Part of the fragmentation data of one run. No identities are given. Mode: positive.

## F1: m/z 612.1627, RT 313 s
small peaks (below 15%): 207.0324; 265.0188; 267.0001; 299.0609; 371.1049; 373.0792. mid-size peaks (15-50%): 223.0631; 595.1351. big peaks (above 50% of base peak): 281.0502; 297.0821; 355.0693; 612.1632.

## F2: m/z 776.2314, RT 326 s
small peaks (below 15%): 223.0631; 266.9986; 297.0822; 389.1114; 519.1390. mid-size peaks (15-50%): 281.0510; 341.0178; 355.0698; 371.1013; 429.0889; 445.1196; 503.1059; 741.1945. big peaks (above 50% of base peak): 776.2318.

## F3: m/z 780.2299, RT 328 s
small peaks (below 15%): 283.0479; 355.0715; 356.0717; 357.0669; 358.0644; 371.1025; 372.1045; 373.0986; 374.1026; 375.0952; 431.0889; 447.1162; 745.1946. big peaks (above 50% of base peak): 780.2266.

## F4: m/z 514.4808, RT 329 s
small peaks (below 15%): 100.1152; 413.2692; 431.2267; 479.3071. mid-size peaks (15-50%): 88.1122. big peaks (above 50% of base peak): 514.4740.

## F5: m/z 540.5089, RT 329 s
small peaks (below 15%): 88.1151; 181.1257; 221.1271; 327.1878. big peaks (above 50% of base peak): 59.0631; 540.5117.

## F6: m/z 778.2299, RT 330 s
small peaks (below 15%): 281.0525; 356.0728; 371.1005; 429.0919; 430.0844; 431.0890; 445.1167; 447.1176; 505.1038. mid-size peaks (15-50%): 355.0723; 357.0656; 373.1014; 743.1903. big peaks (above 50% of base peak): 778.2330.

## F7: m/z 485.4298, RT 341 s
small peaks (below 15%): 88.1085; 100.1129; 101.1103; 277.0202; 306.9327; 321.0095; 327.2911; 364.9839; 365.0284; 402.2129. mid-size peaks (15-50%): 59.0632. big peaks (above 50% of base peak): 485.4351.

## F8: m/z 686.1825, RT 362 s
small peaks (below 15%): 73.0483; 207.0324; 223.0633; 266.9994; 297.0826; 341.0187; 373.0814; 429.0897; 447.0991; 669.1501. mid-size peaks (15-50%): 281.0515. big peaks (above 50% of base peak): 355.0701; 371.1014; 686.1829.

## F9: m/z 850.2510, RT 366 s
small peaks (below 15%): 223.0634; 266.9991; 281.0511; 297.0828; 503.1049; 519.1401; 577.1258. mid-size peaks (15-50%): 341.0182; 371.1015; 429.0888; 445.1209; 815.2145. big peaks (above 50% of base peak): 355.0706; 850.2504.

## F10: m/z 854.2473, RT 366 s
small peaks (below 15%): 343.0161; 355.0706; 356.0710; 358.0685; 359.0675; 371.1035; 372.1022; 373.0999; 374.0999; 431.0888; 447.1214; 819.2084. mid-size peaks (15-50%): 357.0680. big peaks (above 50% of base peak): 854.2485.

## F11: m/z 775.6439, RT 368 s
small peaks (below 15%): 699.5770. mid-size peaks (15-50%): 184.0729; 775.6405. big peaks (above 50% of base peak): 717.5896.

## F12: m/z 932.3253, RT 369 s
small peaks (below 15%): 100.1160; 534.5159; 535.5443; 774.5355; 879.5223; 932.3353. mid-size peaks (15-50%): 736.5623; 737.5658; 932.3116. big peaks (above 50% of base peak): 737.0593.

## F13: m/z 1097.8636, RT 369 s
small peaks (below 15%): 556.5062. mid-size peaks (15-50%): 680.4977. big peaks (above 50% of base peak): 739.5717; 1097.8607.

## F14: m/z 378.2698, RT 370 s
small peaks (below 15%): 118.9199; 184.0744; 222.0158; 256.9704; 257.9626; 257.9781; 264.2726; 279.0945; 297.0050; 336.1509; 360.2712. mid-size peaks (15-50%): 162.9459; 369.2675. big peaks (above 50% of base peak): 378.2724.

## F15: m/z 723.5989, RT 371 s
small peaks (below 15%): 510.5254; 516.5147; 534.5242; 540.5330; 721.3004. mid-size peaks (15-50%): 664.5267. big peaks (above 50% of base peak): 723.5956.

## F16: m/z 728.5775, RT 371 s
small peaks (below 15%): 516.5179; 534.5190; 534.5392; 557.5007; 699.0418; 699.5888; 718.6032. mid-size peaks (15-50%): 184.0723; 556.5059; 680.4990; 728.5740. big peaks (above 50% of base peak): 717.5901.

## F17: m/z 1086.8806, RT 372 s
small peaks (below 15%): 184.0728; 556.5033; 680.4954; 699.5942; 718.5788; 718.5993; 728.5778; 731.5933; 740.5613; 740.5912; 820.1125. big peaks (above 50% of base peak): 717.5926; 739.5735; 1086.8676.

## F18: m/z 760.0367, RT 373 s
small peaks (below 15%): 184.0748; 253.2456; 445.1960; 516.5120; 534.5248; 580.5374; 581.3962; 670.4400; 680.4789; 715.4478; 716.5273; 717.5870. big peaks (above 50% of base peak): 579.5351; 760.0394.

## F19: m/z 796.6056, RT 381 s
small peaks (below 15%): 198.9730; 262.0511; 263.0546; 701.2753; 737.4501; 739.5661; 779.5485; 779.5789. mid-size peaks (15-50%): 796.5984. big peaks (above 50% of base peak): 579.5341; 580.5384.

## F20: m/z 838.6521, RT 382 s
small peaks (below 15%): 88.1117; 580.5357; 580.5464; 681.5005; 740.5808; 773.5369; 778.5431; 780.5027; 780.5919; 821.4815. mid-size peaks (15-50%): 579.5351; 721.4813. big peaks (above 50% of base peak): 780.5513; 838.6448.

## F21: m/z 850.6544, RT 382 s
small peaks (below 15%): 355.0732; 371.1040; 478.1752; 520.2021; 579.5305; 730.4260; 730.4649; 734.4762; 739.5579; 764.5756; 789.4926; 819.4908. mid-size peaks (15-50%): 850.6593. big peaks (above 50% of base peak): 790.5006.

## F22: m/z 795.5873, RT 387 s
small peaks (below 15%): 700.2665; 778.5586; 795.5892. big peaks (above 50% of base peak): 579.5339.

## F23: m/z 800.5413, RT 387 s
small peaks (below 15%): 100.1144; 222.0147; 530.1769; 579.5397; 601.5156; 681.4960; 699.4932; 705.2331; 737.4219; 738.4534; 740.5663; 741.4979; 782.5344. big peaks (above 50% of base peak): 800.5392.

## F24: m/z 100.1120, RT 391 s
small peaks (below 15%): 53.0386; 53.0460. big peaks (above 50% of base peak): 55.0575; 83.0871; 100.1147.

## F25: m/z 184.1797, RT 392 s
small peaks (below 15%): 59.0637; 82.0710; 100.0553; 101.9539; 143.0596. mid-size peaks (15-50%): 83.0008; 84.0831; 124.0260; 142.1023. big peaks (above 50% of base peak): 101.1074.

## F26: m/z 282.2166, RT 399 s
small peaks (below 15%): 70.0679; 139.0173; 222.0633; 265.1230; 265.2165. mid-size peaks (15-50%): 181.1411; 199.1346; 199.1535; 223.1075; 223.1362; 240.1751; 249.9913. big peaks (above 50% of base peak): 162.0038; 180.9785.

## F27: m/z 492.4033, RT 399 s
small peaks (below 15%): 101.1101; 149.0224; 251.0441; 307.1064; 325.2085; 419.2675; 432.0844; 475.3211; 475.3809. mid-size peaks (15-50%): 419.2342; 475.2997. big peaks (above 50% of base peak): 102.1282; 363.1725; 492.4067.

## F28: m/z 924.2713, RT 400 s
small peaks (below 15%): 223.0642; 266.9992; 281.0515; 297.0823; 341.0189; 503.1060; 519.1390; 651.1429. mid-size peaks (15-50%): 355.0708; 371.1021; 429.0895; 445.1207; 889.2312. big peaks (above 50% of base peak): 924.2681.

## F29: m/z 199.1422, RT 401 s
small peaks (below 15%): 57.9361; 57.9419; 74.1005; 85.9398; 116.9533; 138.9615; 140.0075. mid-size peaks (15-50%): 98.9597; 98.9779; 158.0129; 180.9769. big peaks (above 50% of base peak): 157.0974; 157.9741; 199.1434.

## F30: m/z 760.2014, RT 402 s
small peaks (below 15%): 184.0733; 207.0314; 223.0623; 266.9997; 281.0519; 297.0888; 341.0168; 373.0728; 429.0821; 445.1250; 447.0958. big peaks (above 50% of base peak): 355.0703; 371.1013; 760.1982.

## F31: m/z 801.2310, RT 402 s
small peaks (below 15%): 531.1938. mid-size peaks (15-50%): 59.0614. big peaks (above 50% of base peak): 801.2379.

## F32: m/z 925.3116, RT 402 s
small peaks (below 15%): 282.0518; 342.0164; 520.1411. mid-size peaks (15-50%): 281.0493; 341.0170; 446.1243. big peaks (above 50% of base peak): 355.0686; 356.0710; 371.1014; 372.1025; 429.0907; 430.0883; 445.1198; 890.2338.

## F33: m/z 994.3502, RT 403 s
small peaks (below 15%): 733.0140; 737.2119; 934.3881. mid-size peaks (15-50%): 88.1130; 874.4578; 959.2642. big peaks (above 50% of base peak): 994.3380.

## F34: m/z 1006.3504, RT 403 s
small peaks (below 15%): 100.1111; 551.0765; 902.4630; 921.4384; 946.3011; 946.3771. big peaks (above 50% of base peak): 1006.3375.

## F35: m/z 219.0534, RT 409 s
small peaks (below 15%): 54.9873; 54.9934; 55.0028; 71.9524; 119.0769; 158.9789; 158.9959. mid-size peaks (15-50%): 159.0316. big peaks (above 50% of base peak): 98.9753.

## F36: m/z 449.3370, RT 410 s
small peaks (below 15%): 101.1132; 137.0341; 289.1280; 348.1887; 366.2051. big peaks (above 50% of base peak): 59.0635; 449.3393.

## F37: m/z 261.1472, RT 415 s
small peaks (below 15%): 159.0008; 200.9350; 201.0970; 219.1191; 220.0609; 261.1453. mid-size peaks (15-50%): 99.9807; 140.0004; 140.9995; 159.0339; 160.0004; 201.0621; 220.0980. big peaks (above 50% of base peak): 98.9766.

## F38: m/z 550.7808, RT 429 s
small peaks (below 15%): 88.1125. mid-size peaks (15-50%): 264.2688; 534.5067. big peaks (above 50% of base peak): 280.2600; 534.5322.

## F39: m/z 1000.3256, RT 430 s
mid-size peaks (15-50%): 281.0528; 356.0723; 357.0691; 372.1026; 373.1007; 429.0887; 430.0907; 431.0875; 445.1213; 447.1200; 505.1065. big peaks (above 50% of base peak): 355.0706; 371.1022; 965.2415.

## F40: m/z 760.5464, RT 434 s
small peaks (below 15%): 184.0720; 445.2011; 492.3540; 603.9039; 603.9251; 628.2518; 628.2781; 671.3284; 715.4353; 715.4617; 739.0522; 758.5114. big peaks (above 50% of base peak): 579.5360; 760.5474.

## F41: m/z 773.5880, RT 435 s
small peaks (below 15%): 146.9774; 492.3367; 579.5339; 601.5148; 763.5803; 763.6031; 763.6240. mid-size peaks (15-50%): 184.0740; 725.5104; 773.5914. big peaks (above 50% of base peak): 762.6000.

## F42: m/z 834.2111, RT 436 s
small peaks (below 15%): 207.0289; 223.0642; 266.9998; 281.0519; 297.0862; 341.0175; 429.0891; 447.0919; 503.1108; 774.4681. mid-size peaks (15-50%): 355.0702; 371.1015; 445.1200. big peaks (above 50% of base peak): 834.2224.

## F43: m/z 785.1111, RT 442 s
small peaks (below 15%): 455.2540; 580.5368; 783.0663. mid-size peaks (15-50%): 146.9815; 579.5356; 602.5211. big peaks (above 50% of base peak): 601.5174; 725.5101; 726.5140.

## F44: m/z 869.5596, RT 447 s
small peaks (below 15%): 146.9812; 579.5283; 579.5435; 601.5243; 725.5120; 809.4683. big peaks (above 50% of base peak): 784.5811; 869.5587.

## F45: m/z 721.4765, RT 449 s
small peaks (below 15%): 451.2210; 579.5327. big peaks (above 50% of base peak): 580.5386; 721.4791.

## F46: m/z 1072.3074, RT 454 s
small peaks (below 15%): 221.0840; 266.9987; 281.0514; 297.0826; 341.0184; 503.1081; 519.1396; 577.1250. mid-size peaks (15-50%): 355.0701; 371.1020; 429.0891; 445.1210; 1037.2711. big peaks (above 50% of base peak): 1072.3064.

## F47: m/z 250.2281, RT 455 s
small peaks (below 15%): 84.0833; 107.0654; 109.0733; 117.0708; 123.0812; 125.1123; 126.0648; 164.9240; 167.1624. mid-size peaks (15-50%): 124.0893; 166.1337; 208.1790. big peaks (above 50% of base peak): 250.2287.

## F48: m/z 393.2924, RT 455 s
small peaks (below 15%): 84.0859; 167.0305; 168.0358; 271.9367; 287.8982; 297.9127; 332.9072; 351.1989. mid-size peaks (15-50%): 151.0272; 272.9524. big peaks (above 50% of base peak): 149.0229; 150.0274; 393.2924.

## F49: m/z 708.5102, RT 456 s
small peaks (below 15%): 439.2092; 593.5597; 607.3651. mid-size peaks (15-50%): 495.2666; 551.3289; 607.3923. big peaks (above 50% of base peak): 663.4507; 708.5111.

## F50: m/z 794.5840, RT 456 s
small peaks (below 15%): 609.5704; 784.5675. mid-size peaks (15-50%): 699.2429; 758.5035; 759.3492. big peaks (above 50% of base peak): 132.1377; 699.2731; 794.5857.

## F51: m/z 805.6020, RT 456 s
small peaks (below 15%): 143.1189; 413.2585; 414.2742; 415.2702; 743.4447; 743.4800; 745.5142; 745.5318; 751.4647; 752.4575. mid-size peaks (15-50%): 716.4681; 745.4716. big peaks (above 50% of base peak): 143.1546.

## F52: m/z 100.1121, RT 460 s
small peaks (below 15%): 53.0417; 54.8908; 58.0684; 59.0700; 67.0553. big peaks (above 50% of base peak): 55.0572; 83.0869; 100.1146.

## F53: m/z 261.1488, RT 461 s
small peaks (below 15%): 99.9758; 139.9950; 140.0034; 159.9989; 160.0326. mid-size peaks (15-50%): 141.0052; 141.0415; 159.0309; 201.0619. big peaks (above 50% of base peak): 98.9756.

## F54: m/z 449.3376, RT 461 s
big peaks (above 50% of base peak): 59.0634; 449.3370.

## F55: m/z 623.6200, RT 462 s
small peaks (below 15%): 59.0633; 59.0695; 310.3124; 565.5745. big peaks (above 50% of base peak): 623.6227.

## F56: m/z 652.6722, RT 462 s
small peaks (below 15%): 264.2757; 282.2695; 535.5300; 553.5320; 565.5660. mid-size peaks (15-50%): 88.1127. big peaks (above 50% of base peak): 652.6694.

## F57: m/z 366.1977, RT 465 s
small peaks (below 15%): 222.1680; 223.1069; 240.1320; 306.0073; 324.1935. mid-size peaks (15-50%): 88.1122; 201.0423; 366.1926. big peaks (above 50% of base peak): 279.0910.

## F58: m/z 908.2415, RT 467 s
small peaks (below 15%): 223.0643; 266.9982; 281.0496; 297.0768; 297.0899; 299.0629; 341.0150; 429.0877; 445.1210; 503.0901; 519.1429. mid-size peaks (15-50%): 355.0689; 371.1002. big peaks (above 50% of base peak): 908.2388.

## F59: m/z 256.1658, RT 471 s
small peaks (below 15%): 69.9664; 84.0862; 119.0891; 131.9617; 195.9575. mid-size peaks (15-50%): 105.0328; 113.9506; 127.0872; 197.1029; 197.1108; 214.1529. big peaks (above 50% of base peak): 154.9737; 163.0738; 239.1331.

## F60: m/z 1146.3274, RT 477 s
small peaks (below 15%): 221.0841; 267.0001; 281.0518; 341.0189; 445.1215; 503.1076; 519.1412; 577.1272; 1095.2595. mid-size peaks (15-50%): 355.0710; 371.1024; 429.0898; 1111.2920. big peaks (above 50% of base peak): 1146.3280.

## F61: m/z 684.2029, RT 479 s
small peaks (below 15%): 147.0654; 207.0329; 221.0841; 267.0005; 281.0523; 295.1023; 324.9879; 355.0702; 400.9848; 475.0035; 489.0574. mid-size peaks (15-50%): 341.0187; 429.0896. big peaks (above 50% of base peak): 684.2032.

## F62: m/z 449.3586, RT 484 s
small peaks (below 15%): 59.0840; 197.0296; 241.0550; 366.2013; 389.0234; 390.9829; 414.2285. big peaks (above 50% of base peak): 59.0625.

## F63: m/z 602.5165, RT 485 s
small peaks (below 15%): 88.0785; 100.1157; 283.2533; 284.9757; 371.3565; 383.3209; 413.2797; 525.2039; 525.2175; 537.2601; 567.4200; 567.5201. big peaks (above 50% of base peak): 88.1128; 602.5199.

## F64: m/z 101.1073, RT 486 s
small peaks (below 15%): 55.0581; 56.0611; 60.0492; 83.0879; 84.0916. mid-size peaks (15-50%): 59.0642. big peaks (above 50% of base peak): 101.1095.

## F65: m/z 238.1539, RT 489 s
small peaks (below 15%): 76.9285; 84.0759; 99.9833; 112.0481; 152.9286; 155.0830; 160.0006; 196.1187; 196.1513; 196.9230; 196.9824. mid-size peaks (15-50%): 88.1126; 221.1335. big peaks (above 50% of base peak): 238.1520.

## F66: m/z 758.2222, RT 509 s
small peaks (below 15%): 147.0656; 207.0323; 221.0844; 266.9988; 295.1036; 326.9661; 341.0182; 355.0704; 415.0377; 429.0891; 503.1073; 741.1985. mid-size peaks (15-50%): 281.0511. big peaks (above 50% of base peak): 758.2224.

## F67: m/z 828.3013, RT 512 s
small peaks (below 15%): 243.0746; 351.1310; 352.1367; 407.2047; 573.4153; 646.4724; 743.4709; 763.5240; 765.5397; 768.1172; 768.1827; 768.2612. mid-size peaks (15-50%): 88.1142. big peaks (above 50% of base peak): 828.3002.

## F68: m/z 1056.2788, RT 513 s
small peaks (below 15%): 223.0631; 266.9994; 281.0514; 297.0821; 341.0175; 355.0697; 415.0369; 429.0887; 445.1206; 503.1096; 519.1405; 593.1577. mid-size peaks (15-50%): 371.1008. big peaks (above 50% of base peak): 1056.2766.

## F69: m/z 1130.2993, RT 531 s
small peaks (below 15%): 223.0627; 267.0001; 281.0516; 297.0828; 341.0177; 355.0701; 415.0392; 429.0890; 445.1195; 503.1085; 519.1401. mid-size peaks (15-50%): 371.1019. big peaks (above 50% of base peak): 1130.2963.

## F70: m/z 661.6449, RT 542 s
small peaks (below 15%): 346.3365; 360.3555; 644.6298. big peaks (above 50% of base peak): 626.6144.

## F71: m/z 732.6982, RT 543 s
small peaks (below 15%): 88.1129; 282.0504; 282.0655; 297.0863; 356.0774; 357.0679; 372.1086; 373.1123; 432.0949; 445.1233; 547.3381; 645.6081; 730.4180. big peaks (above 50% of base peak): 732.7015.

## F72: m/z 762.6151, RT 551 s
small peaks (below 15%): 184.0735; 343.2556; 702.6024. big peaks (above 50% of base peak): 680.6202; 762.6051.

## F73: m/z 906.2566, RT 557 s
small peaks (below 15%): 207.0317; 221.0839; 266.9985; 281.0505; 295.1039; 341.0179; 355.0687; 400.9862; 415.0356; 489.0557; 503.1057; 889.2336. mid-size peaks (15-50%): 429.0886. big peaks (above 50% of base peak): 906.2593.

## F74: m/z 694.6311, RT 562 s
small peaks (below 15%): 253.2520; 407.2552; 677.5100; 694.6348. big peaks (above 50% of base peak): 579.5339.

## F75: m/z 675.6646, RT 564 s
small peaks (below 15%): 360.3529; 658.6402; 675.6661. big peaks (above 50% of base peak): 640.6296.

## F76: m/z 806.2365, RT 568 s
small peaks (below 15%): 223.0639; 281.0511; 356.0713; 357.0676; 372.1030; 373.0970; 429.0889; 500.6893. mid-size peaks (15-50%): 355.0703; 371.1013; 502.6988; 806.2338. big peaks (above 50% of base peak): 501.6947; 613.8914.

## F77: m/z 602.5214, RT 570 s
small peaks (below 15%): 88.0772; 519.3367; 525.2152; 537.2498. big peaks (above 50% of base peak): 88.1133; 602.5180.

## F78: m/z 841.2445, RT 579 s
small peaks (below 15%): 207.0313; 223.0630; 266.9983; 297.0830; 503.1082; 519.1470; 764.5105. mid-size peaks (15-50%): 281.0508; 341.0168; 429.0887; 445.1200. big peaks (above 50% of base peak): 355.0695; 371.1017; 841.2444.

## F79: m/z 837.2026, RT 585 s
small peaks (below 15%): 531.7406; 534.7510; 611.8780; 613.8912; 614.8984. mid-size peaks (15-50%): 532.7454; 533.7504; 612.8856. big peaks (above 50% of base peak): 837.2043.

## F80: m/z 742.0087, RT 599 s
small peaks (below 15%): 576.8456; 659.9312. mid-size peaks (15-50%): 577.8528. big peaks (above 50% of base peak): 742.0085.

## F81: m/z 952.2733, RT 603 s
small peaks (below 15%): 223.0645; 266.9992; 281.0506; 297.0833; 341.0168; 503.1006; 519.1222; 845.5461; 905.6373. mid-size peaks (15-50%): 355.0706; 371.1009; 429.0897; 445.1193. big peaks (above 50% of base peak): 952.2750.

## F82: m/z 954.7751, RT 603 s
small peaks (below 15%): 281.0529; 341.0199; 356.0672; 357.0732; 372.1045; 445.1175; 846.5477; 877.5953; 907.6357; 937.7319. mid-size peaks (15-50%): 355.0701; 371.1007; 847.5424. big peaks (above 50% of base peak): 954.7667.

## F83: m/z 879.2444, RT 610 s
small peaks (below 15%): 574.7921; 575.7958; 576.8010; 577.8089; 578.8187; 579.8292; 606.8480; 607.8528; 608.8530; 609.8768; 610.8633; 611.8795; 819.4437. big peaks (above 50% of base peak): 879.2531.

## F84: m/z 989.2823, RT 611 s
small peaks (below 15%): 207.0331; 223.0553; 267.0014; 297.0816; 503.1110; 929.2565; 929.4227. mid-size peaks (15-50%): 281.0523; 341.0162; 371.1013; 429.0881; 445.1209. big peaks (above 50% of base peak): 355.0697; 989.2849.

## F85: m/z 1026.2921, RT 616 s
small peaks (below 15%): 207.0309; 223.0649; 267.0000; 281.0498; 297.0833; 341.0189; 503.1080; 519.1406; 908.2883. mid-size peaks (15-50%): 355.0702; 371.1021; 429.0897; 445.1211. big peaks (above 50% of base peak): 1026.2961.

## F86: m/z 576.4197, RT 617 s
small peaks (below 15%): 102.1276; 209.1157; 277.2127; 559.4058. mid-size peaks (15-50%): 516.1948; 559.3804. big peaks (above 50% of base peak): 576.4139.

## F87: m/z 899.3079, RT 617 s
small peaks (below 15%): 593.8394; 593.8654; 596.8548; 597.8655; 609.8497; 610.8741; 611.8834; 612.8815; 613.8799; 613.9065; 614.9033. mid-size peaks (15-50%): 594.8466; 595.8509. big peaks (above 50% of base peak): 899.3044.

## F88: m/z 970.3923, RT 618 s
small peaks (below 15%): 88.1121; 593.2448; 621.2812; 621.2939; 761.4943; 761.5225; 791.5440; 863.5594; 875.5924; 935.7228. mid-size peaks (15-50%): 845.5438; 905.6362; 935.6757. big peaks (above 50% of base peak): 970.3894.

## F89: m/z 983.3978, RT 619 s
small peaks (below 15%): 88.1122; 221.0845; 282.0501; 355.0734; 356.0754; 430.0876; 431.0769; 503.1062; 505.1101; 885.5462; 924.3069; 925.3190. mid-size peaks (15-50%): 923.3045. big peaks (above 50% of base peak): 983.3998.

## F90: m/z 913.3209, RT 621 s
small peaks (below 15%): 607.8545; 612.8857; 613.8912; 614.8961; 910.3998. mid-size peaks (15-50%): 608.8606; 609.8672; 610.8735; 611.8796. big peaks (above 50% of base peak): 913.3209.

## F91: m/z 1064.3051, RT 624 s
small peaks (below 15%): 281.0530; 355.0717; 371.1023; 429.0904; 919.2810; 920.3007; 924.3011; 924.3274; 1004.2362; 1004.2795; 1004.3099. mid-size peaks (15-50%): 921.2874; 922.3110. big peaks (above 50% of base peak): 1064.2960.

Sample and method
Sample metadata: material: lipid standards; run type: standard; method: reversed-phase LC-MS, positive mode, QTOF
Study: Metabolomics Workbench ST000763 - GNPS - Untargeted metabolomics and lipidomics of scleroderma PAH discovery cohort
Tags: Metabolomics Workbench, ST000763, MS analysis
